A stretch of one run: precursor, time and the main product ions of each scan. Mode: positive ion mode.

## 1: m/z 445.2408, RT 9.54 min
strong (>30%): 445.2432
medium (5-30%): 102.0162 123.1168 171.0908 176.0677 219.1335 361.0273 383.1322 399.2404 400.2292 429.3820 443.2910 443.3244

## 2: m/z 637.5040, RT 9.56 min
strong (>30%): 635.5181 637.5008
medium (5-30%): 175.1331 255.2293 256.2404 307.2692 520.2803 576.5001
weak (<5%): 101.0543 127.1096 174.1618 193.1161 290.1728 291.2223 370.3486 371.1714 545.4395 577.5139 590.0450 590.5670 593.3007 610.6093

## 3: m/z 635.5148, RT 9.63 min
strong (>30%): 281.2406 635.5207
medium (5-30%): 153.1728 157.1228 217.1025 256.2346 270.2486 285.1101 295.2620 369.3521 375.1114 416.3367 455.3540 600.5082 617.5126 619.5070 632.9979 633.3464 633.4711 633.5065
weak (<5%): 84.1090 118.0685

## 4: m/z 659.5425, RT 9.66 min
strong (>30%): 281.2475
medium (5-30%): 97.0992 141.1660 225.1829 229.2160 241.1524 253.2126 255.2255 282.2581 283.2581 285.1696 327.2746 335.2843 347.2210 391.3412 519.4282 657.5793 659.5349
weak (<5%): 213.1072 313.2301 331.2261 411.1580

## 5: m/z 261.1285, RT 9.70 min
strong (>30%): 243.1638

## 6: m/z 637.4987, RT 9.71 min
strong (>30%): 637.5034
weak (<5%): 117.0944 177.1609 221.1127 221.1536 229.1637 254.2176 257.2328 279.2323 282.2515 283.2542 284.8763 299.2699 310.3009 365.2769 479.7279 481.2328 509.3563 623.4847 634.6145 635.4696 635.5235

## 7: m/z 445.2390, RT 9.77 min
strong (>30%): 443.2740 443.3134 445.2446
medium (5-30%): 97.0648 101.0643 157.0841 213.1049 252.9813 257.1318 293.2219 293.2516 294.6998 294.7761 299.1421 307.1903 383.2055 412.0595 443.3418

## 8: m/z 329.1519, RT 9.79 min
strong (>30%): 171.1041 197.1179 270.2681 285.2284 295.0712 327.3998

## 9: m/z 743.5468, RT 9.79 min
strong (>30%): 173.1536 743.5366
medium (5-30%): 81.0298 115.1131 117.0880 141.0952 163.1531 175.1324 176.1420 183.0611 214.1604 231.1916 233.1817 234.1708 239.0989 255.1572 255.2291 281.2459 329.1618 347.2809 739.6007 741.5820

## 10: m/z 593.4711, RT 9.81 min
strong (>30%): 593.4756
medium (5-30%): 591.5010
weak (<5%): 140.0334 173.1501 195.0632 197.0708 282.2773 285.0014 294.1767 297.0856 310.3102 314.3046 324.2525 354.2210 355.0710 381.2961 415.0355 497.3001 541.5314 576.4868 590.4378 591.3411

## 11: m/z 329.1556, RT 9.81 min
strong (>30%): 207.1312 329.1563
medium (5-30%): 107.0825 172.0856 193.2005 199.1290 223.8672 227.2221 252.1264 255.1599 271.1595 288.1086 309.1978 327.2478

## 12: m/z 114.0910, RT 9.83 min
strong (>30%): 114.0913
medium (5-30%): 113.0717 113.0969

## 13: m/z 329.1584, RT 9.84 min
strong (>30%): 329.1541
medium (5-30%): 118.0569 139.1070 211.8919 221.9394 251.2423 252.1758 253.2621 268.1982 269.1320 271.2734 287.1471 293.2050 327.1793 327.2177 327.2610

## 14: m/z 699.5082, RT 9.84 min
strong (>30%): 699.5146
medium (5-30%): 173.1166 256.1446 273.2621 279.1605 347.2611 434.9590 696.5419
weak (<5%): 87.0431 233.1754 305.1609 327.1428 335.2442 337.1079 363.2439 367.2503 370.1894 379.2865 564.3671 573.3886 613.4035 681.6564

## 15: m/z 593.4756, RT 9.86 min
strong (>30%): 593.4674
medium (5-30%): 591.4893
weak (<5%): 111.1144 147.0483 175.1326 219.2038 226.0374 233.1729 248.1719 266.2527 281.1312 309.3234 310.3099 353.1906 354.1941 366.1030 372.2228 473.4293 573.4564 576.5966 590.5438 591.3505

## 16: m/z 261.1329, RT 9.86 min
strong (>30%): 261.1321
medium (5-30%): 112.0741 158.9782 161.9145 169.0859 182.1175 200.0989 217.1430

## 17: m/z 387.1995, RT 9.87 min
strong (>30%): 385.1854 387.2035
medium (5-30%): 98.0666 227.1647 250.9001 274.1819 341.1912 347.1740 349.2645 385.2472

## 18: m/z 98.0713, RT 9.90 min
strong (>30%): 98.0707
medium (5-30%): 97.0757
weak (<5%): 98.2053

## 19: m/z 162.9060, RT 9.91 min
strong (>30%): 162.1045 162.9058 163.0963
medium (5-30%): 161.9692

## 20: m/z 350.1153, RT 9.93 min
strong (>30%): 268.0617 309.0872
medium (5-30%): 211.0052 227.0364 228.0215 229.0145 269.0641 270.0603 310.0907 311.0880
weak (<5%): 183.9949 196.9948 210.0071 212.0134 231.0154 231.1297 246.0559 247.0456 278.9471 282.1657 312.0936 350.1151

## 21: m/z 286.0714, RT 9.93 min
strong (>30%): 204.0195 227.0338
medium (5-30%): 90.9742 179.0087 181.0042 187.0171 205.0269 206.0170 214.0123 218.9187 225.0741 229.0305 286.0680
weak (<5%): 159.0655 166.0998 203.0219 215.0135 216.0126 228.0193 243.2317 245.0467 248.1711

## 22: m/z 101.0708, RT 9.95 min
strong (>30%): 101.0712
medium (5-30%): 100.5114 100.9677

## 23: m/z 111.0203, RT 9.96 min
strong (>30%): 88.0036 97.0086 99.0123 100.0134 106.0150 109.0191 111.0205
medium (5-30%): 78.0025 87.0042 89.0020 91.0056 98.0108 105.1225 107.0168

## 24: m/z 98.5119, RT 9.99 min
strong (>30%): 87.0060 88.0058
medium (5-30%): 81.9358

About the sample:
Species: Homo sapiens
Acquired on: maXis
Preparation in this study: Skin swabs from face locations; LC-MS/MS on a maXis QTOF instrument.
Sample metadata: time: day 14, 0 hours after use; material: facial skin swab; treatment: Colgate facial cleanser
Data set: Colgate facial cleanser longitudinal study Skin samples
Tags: Facial cleanser, skin, temporal
MassIVE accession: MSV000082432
